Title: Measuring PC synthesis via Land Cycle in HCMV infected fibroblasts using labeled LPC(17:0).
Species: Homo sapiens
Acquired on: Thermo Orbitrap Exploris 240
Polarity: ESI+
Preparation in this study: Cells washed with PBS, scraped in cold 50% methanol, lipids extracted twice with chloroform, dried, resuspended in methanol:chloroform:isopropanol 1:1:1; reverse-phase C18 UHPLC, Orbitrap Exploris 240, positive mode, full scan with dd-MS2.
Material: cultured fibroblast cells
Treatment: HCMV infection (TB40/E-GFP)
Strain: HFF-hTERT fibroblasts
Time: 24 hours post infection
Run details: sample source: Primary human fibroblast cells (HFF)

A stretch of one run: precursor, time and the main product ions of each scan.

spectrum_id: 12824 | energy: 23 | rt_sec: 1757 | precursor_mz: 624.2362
m/z	rel. int. (%)
69.994	86
92.923	89
137.096	80
237.174	87
296.077	93
386.427	100
442.238	88
503.033	91

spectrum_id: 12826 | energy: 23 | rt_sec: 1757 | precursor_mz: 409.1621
m/z	rel. int. (%)
59.402	21
64.232	20
68.786	21
75.399	19
103.519	20
110.977	20
125.334	21
228.804	24
307.586	24
332.607	21
409.161	100

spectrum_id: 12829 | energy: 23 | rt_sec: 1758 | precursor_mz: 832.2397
m/z	rel. int. (%)
128.950	17
141.025	15
152.095	16
221.085	17
228.965	23
239.095	17
281.052	24
282.051	18
289.223	15
299.062	38
325.671	17
355.070	100
356.071	94
379.036	16
438.873	17
536.712	18
561.851	22
624.415	19

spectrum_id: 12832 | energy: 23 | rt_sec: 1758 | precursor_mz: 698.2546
m/z	rel. int. (%)
79.870	86
138.002	94
150.140	87
199.926	99
511.364	96
601.645	100

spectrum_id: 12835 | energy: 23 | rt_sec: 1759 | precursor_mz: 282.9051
m/z	rel. int. (%)
53.029	100
64.063	85
104.087	80
182.174	91
216.207	88
219.278	86

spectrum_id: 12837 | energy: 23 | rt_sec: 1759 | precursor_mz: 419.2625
m/z	rel. int. (%)
51.014	23
82.918	22
88.978	25
105.069	24
118.149	22
139.897	22
182.810	22
195.195	21
228.969	100
298.776	24
358.277	28

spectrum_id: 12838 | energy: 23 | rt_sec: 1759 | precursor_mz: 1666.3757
m/z	rel. int. (%)
217.230	60
221.405	63
253.127	77
272.412	67
284.865	100
389.444	58
592.831	65
645.287	69
874.905	65
1553.415	70

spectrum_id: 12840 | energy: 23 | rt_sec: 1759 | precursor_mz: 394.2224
m/z	rel. int. (%)
88.978	93
111.991	64
212.204	55
228.968	100
316.907	63
342.937	55

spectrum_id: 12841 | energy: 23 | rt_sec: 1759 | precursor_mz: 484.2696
m/z	rel. int. (%)
202.089	100
222.750	55
228.969	78
482.718	57
484.276	85

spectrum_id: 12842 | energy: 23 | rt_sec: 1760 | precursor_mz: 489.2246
m/z	rel. int. (%)
110.869	5
118.919	4
165.146	5
182.911	5
255.767	4
489.225	100

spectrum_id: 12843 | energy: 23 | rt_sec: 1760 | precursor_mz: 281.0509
m/z	rel. int. (%)
144.039	30
189.183	31
202.089	54
228.969	45
281.052	100

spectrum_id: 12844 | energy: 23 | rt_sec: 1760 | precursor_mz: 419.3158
m/z	rel. int. (%)
50.075	97
56.083	91
98.919	93
320.873	92
341.167	100

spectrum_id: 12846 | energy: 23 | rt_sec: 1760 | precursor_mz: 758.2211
m/z	rel. int. (%)
80.948	6
149.045	12
156.128	6
164.798	6
167.056	11
171.856	6
202.089	11
221.085	22
225.043	10
239.095	26
281.051	43
295.104	6
299.062	100
312.258	6
341.019	8
355.070	41
359.030	41
415.036	44
429.088	65
503.107	57
580.031	6
695.373	7

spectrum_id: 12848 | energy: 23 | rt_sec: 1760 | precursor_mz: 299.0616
m/z	rel. int. (%)
107.078	78
213.130	84
225.128	100
228.960	95

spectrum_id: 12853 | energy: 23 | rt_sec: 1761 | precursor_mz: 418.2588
m/z	rel. int. (%)
54.023	80
58.954	100
93.026	81
141.943	100
231.835	93

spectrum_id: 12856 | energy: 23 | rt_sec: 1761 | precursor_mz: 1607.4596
m/z	rel. int. (%)
186.053	22
194.935	24
202.078	100
205.066	21
213.888	22
253.821	27
348.164	25
997.488	23
1316.729	25

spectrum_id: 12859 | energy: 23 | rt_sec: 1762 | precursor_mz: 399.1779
m/z	rel. int. (%)
61.063	2
69.061	2
202.078	11
399.178	100

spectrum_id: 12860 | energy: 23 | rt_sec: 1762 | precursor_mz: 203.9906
m/z	rel. int. (%)
65.892	16
78.922	15
155.982	15
158.089	14
163.107	15
170.858	13
202.078	79
203.991	100

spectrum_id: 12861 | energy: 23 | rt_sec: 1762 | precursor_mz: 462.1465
m/z	rel. int. (%)
92.064	16
202.078	100
211.265	17
295.088	20
329.045	19
373.896	20

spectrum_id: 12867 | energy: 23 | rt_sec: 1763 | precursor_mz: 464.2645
m/z	rel. int. (%)
182.180	15
202.078	100
203.082	16
236.865	16
304.677	17

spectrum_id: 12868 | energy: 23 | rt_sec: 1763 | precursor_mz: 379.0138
m/z	rel. int. (%)
102.848	19
106.064	18
159.986	16
202.078	100
203.084	18
225.196	20
322.001	17
339.727	15

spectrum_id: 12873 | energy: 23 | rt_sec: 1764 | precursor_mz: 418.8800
m/z	rel. int. (%)
53.206	18
59.716	20
72.164	18
74.728	18
92.789	19
96.650	19
120.454	19
144.141	20
144.289	20
176.744	21
202.077	100

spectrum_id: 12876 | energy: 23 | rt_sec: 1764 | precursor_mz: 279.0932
m/z	rel. int. (%)
70.996	8
131.015	7
177.065	6
195.038	7
224.218	6
279.093	100

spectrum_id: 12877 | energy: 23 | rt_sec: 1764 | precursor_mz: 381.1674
m/z	rel. int. (%)
51.112	7
57.335	8
60.314	6
67.553	6
71.339	6
88.172	6
95.372	6
132.108	6
187.639	8
239.023	8
239.589	7
258.414	7
381.167	100

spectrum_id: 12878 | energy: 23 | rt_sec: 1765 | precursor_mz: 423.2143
m/z	rel. int. (%)
105.907	5
145.131	5
202.089	11
224.807	6
248.002	6
306.890	6
308.845	5
312.741	5
363.847	6
423.214	100

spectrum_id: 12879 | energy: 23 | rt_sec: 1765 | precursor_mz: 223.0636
m/z	rel. int. (%)
75.062	23
202.089	51
223.064	100

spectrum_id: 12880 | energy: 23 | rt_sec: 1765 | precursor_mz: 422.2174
m/z	rel. int. (%)
61.408	71
61.608	76
68.196	100
69.559	90
109.074	73
175.359	75
182.885	86
215.548	80

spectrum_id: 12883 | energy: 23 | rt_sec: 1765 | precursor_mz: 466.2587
m/z	rel. int. (%)
52.474	76
62.137	78
62.163	84
62.782	73
69.889	86
116.613	84
134.530	82
135.714	100
136.731	85
154.744	82
241.592	76
319.193	76

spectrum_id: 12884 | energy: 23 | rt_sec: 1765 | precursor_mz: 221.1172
m/z	rel. int. (%)
69.062	4
90.977	17
110.928	4
159.917	4
163.047	4
177.870	4
178.906	4
193.123	5
221.117	100

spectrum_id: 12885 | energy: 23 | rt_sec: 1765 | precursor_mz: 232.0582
m/z	rel. int. (%)
81.015	15
106.030	16
117.950	16
232.058	100

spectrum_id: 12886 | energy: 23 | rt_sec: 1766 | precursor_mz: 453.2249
m/z	rel. int. (%)
88.978	32
139.018	27
151.011	23
202.821	23
351.689	28
432.771	27
444.355	25
453.224	100

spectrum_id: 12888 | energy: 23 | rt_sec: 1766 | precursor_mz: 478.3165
m/z	rel. int. (%)
114.957	85
151.142	73
228.964	85
379.875	100

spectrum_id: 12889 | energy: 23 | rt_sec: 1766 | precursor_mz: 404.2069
m/z	rel. int. (%)
106.084	53
202.090	100
219.020	59
266.783	49
355.700	47
399.894	45

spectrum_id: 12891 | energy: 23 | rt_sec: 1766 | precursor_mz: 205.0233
m/z	rel. int. (%)
61.041	9
88.978	23
164.925	9
205.023	100

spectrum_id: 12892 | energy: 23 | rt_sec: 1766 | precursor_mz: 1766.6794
m/z	rel. int. (%)
181.255	43
202.089	100
276.035	45
287.084	43
376.356	46
394.708	40
898.574	57

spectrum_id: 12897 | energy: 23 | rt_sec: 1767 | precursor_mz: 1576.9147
m/z	rel. int. (%)
183.512	86
352.599	85
354.390	100
427.226	86
629.327	84
1238.368	92
1328.964	95

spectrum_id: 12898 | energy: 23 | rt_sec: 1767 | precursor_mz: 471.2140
m/z	rel. int. (%)
54.928	16
119.102	17
181.920	16
192.973	17
203.917	18
206.818	17
216.135	15
232.004	18
451.319	16
471.215	100

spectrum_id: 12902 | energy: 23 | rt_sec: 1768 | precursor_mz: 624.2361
m/z	rel. int. (%)
108.854	94
117.983	96
228.968	99
242.771	100
387.039	88
406.330	100
544.889	96

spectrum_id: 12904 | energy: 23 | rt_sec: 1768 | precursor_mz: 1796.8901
m/z	rel. int. (%)
169.473	85
200.517	87
206.907	91
266.824	89
357.487	90
750.301	100
1101.458	93

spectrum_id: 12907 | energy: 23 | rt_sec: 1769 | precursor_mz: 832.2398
m/z	rel. int. (%)
92.034	8
123.843	9
135.898	10
160.187	10
221.085	20
239.096	17
269.985	9
281.051	21
299.062	37
304.094	8
339.267	11
355.070	100
399.811	9
415.039	14
429.090	19
465.179	9
503.107	17

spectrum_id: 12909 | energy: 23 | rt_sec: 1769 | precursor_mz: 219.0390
m/z	rel. int. (%)
100.998	21
165.194	22
219.039	100

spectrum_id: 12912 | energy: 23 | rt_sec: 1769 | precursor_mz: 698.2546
m/z	rel. int. (%)
169.799	58
202.089	100
223.953	65
295.103	79
369.279	58
565.337	76

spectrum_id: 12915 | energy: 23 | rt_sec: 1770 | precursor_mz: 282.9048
m/z	rel. int. (%)
156.823	42
200.071	44
228.968	100

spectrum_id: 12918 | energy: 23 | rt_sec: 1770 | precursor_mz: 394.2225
m/z	rel. int. (%)
117.085	92
117.978	80
219.199	100
334.830	88

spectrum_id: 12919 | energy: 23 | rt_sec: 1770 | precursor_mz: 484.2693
m/z	rel. int. (%)
69.015	26
93.126	26
187.963	29
202.090	45
228.966	39
283.168	24
286.738	25
327.110	26
484.276	100

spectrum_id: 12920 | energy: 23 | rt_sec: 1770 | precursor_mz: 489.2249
m/z	rel. int. (%)
58.262	5
65.941	5
66.449	6
71.202	5
95.595	5
120.524	5
171.911	5
447.606	5
489.226	100

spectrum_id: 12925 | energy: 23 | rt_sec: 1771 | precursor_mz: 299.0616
m/z	rel. int. (%)
225.128	41
228.959	100
228.974	81
282.994	44

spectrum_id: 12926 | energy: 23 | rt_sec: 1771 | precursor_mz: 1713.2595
m/z	rel. int. (%)
156.508	26
205.072	25
228.960	100
228.976	45
573.473	30
621.824	25
876.372	30
1185.128	30

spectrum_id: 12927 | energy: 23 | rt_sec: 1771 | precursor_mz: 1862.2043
m/z	rel. int. (%)
208.162	32
228.969	100
234.971	26
270.487	27
306.854	25
964.148	26
1072.420	29
1677.438	30

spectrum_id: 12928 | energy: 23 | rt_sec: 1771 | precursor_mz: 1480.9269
m/z	rel. int. (%)
168.159	50
202.089	100
595.052	52
630.516	55
815.253	52
818.122	56
1386.866	61

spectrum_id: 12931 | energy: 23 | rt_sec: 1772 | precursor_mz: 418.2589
m/z	rel. int. (%)
54.960	31
88.987	31
121.865	31
139.049	28
170.967	34
228.960	100
240.124	27
276.013	36
374.732	30
392.395	30

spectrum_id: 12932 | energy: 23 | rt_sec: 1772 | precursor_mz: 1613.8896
m/z	rel. int. (%)
154.198	75
223.587	100
272.432	78
447.292	99
525.623	90
688.360	95
921.748	85
1560.089	96

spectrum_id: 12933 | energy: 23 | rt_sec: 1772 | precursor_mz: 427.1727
m/z	rel. int. (%)
69.955	14
122.845	15
152.002	14
160.971	15
225.831	14
235.014	14
304.793	15
327.137	16
330.685	16
427.171	100

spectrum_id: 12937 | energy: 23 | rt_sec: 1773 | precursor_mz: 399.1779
m/z	rel. int. (%)
74.106	2
154.151	2
229.277	2
399.178	100

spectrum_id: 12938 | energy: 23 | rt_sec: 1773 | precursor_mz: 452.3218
m/z	rel. int. (%)
88.978	95
290.037	100
295.177	82
302.720	85
309.116	75
404.748	87
444.510	95

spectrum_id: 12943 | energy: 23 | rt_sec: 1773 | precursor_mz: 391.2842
m/z	rel. int. (%)
116.838	72
185.033	81
192.061	90
228.964	100
239.746	77

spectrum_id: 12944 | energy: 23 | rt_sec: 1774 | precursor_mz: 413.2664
m/z	rel. int. (%)
56.065	10
267.854	10
270.791	10
413.265	100

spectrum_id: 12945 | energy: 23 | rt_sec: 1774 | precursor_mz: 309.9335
m/z	rel. int. (%)
76.983	100
107.882	84
163.149	69
231.045	77

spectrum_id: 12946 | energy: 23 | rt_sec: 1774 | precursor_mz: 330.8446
m/z	rel. int. (%)
51.014	75
135.059	83
136.825	73
187.171	89
208.086	100

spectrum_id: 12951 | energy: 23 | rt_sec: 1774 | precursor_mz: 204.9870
m/z	rel. int. (%)
88.978	22
204.987	100

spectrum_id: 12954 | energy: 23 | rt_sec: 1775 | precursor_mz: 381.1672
m/z	rel. int. (%)
93.046	5
95.026	5
373.006	4
381.167	100

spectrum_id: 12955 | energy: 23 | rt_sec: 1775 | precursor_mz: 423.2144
m/z	rel. int. (%)
70.924	6
153.872	6
180.911	6
202.089	11
423.214	100

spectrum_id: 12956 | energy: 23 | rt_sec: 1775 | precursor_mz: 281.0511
m/z	rel. int. (%)
69.905	47
88.978	55
202.089	80
251.281	44
253.135	52
259.253	54
281.051	100
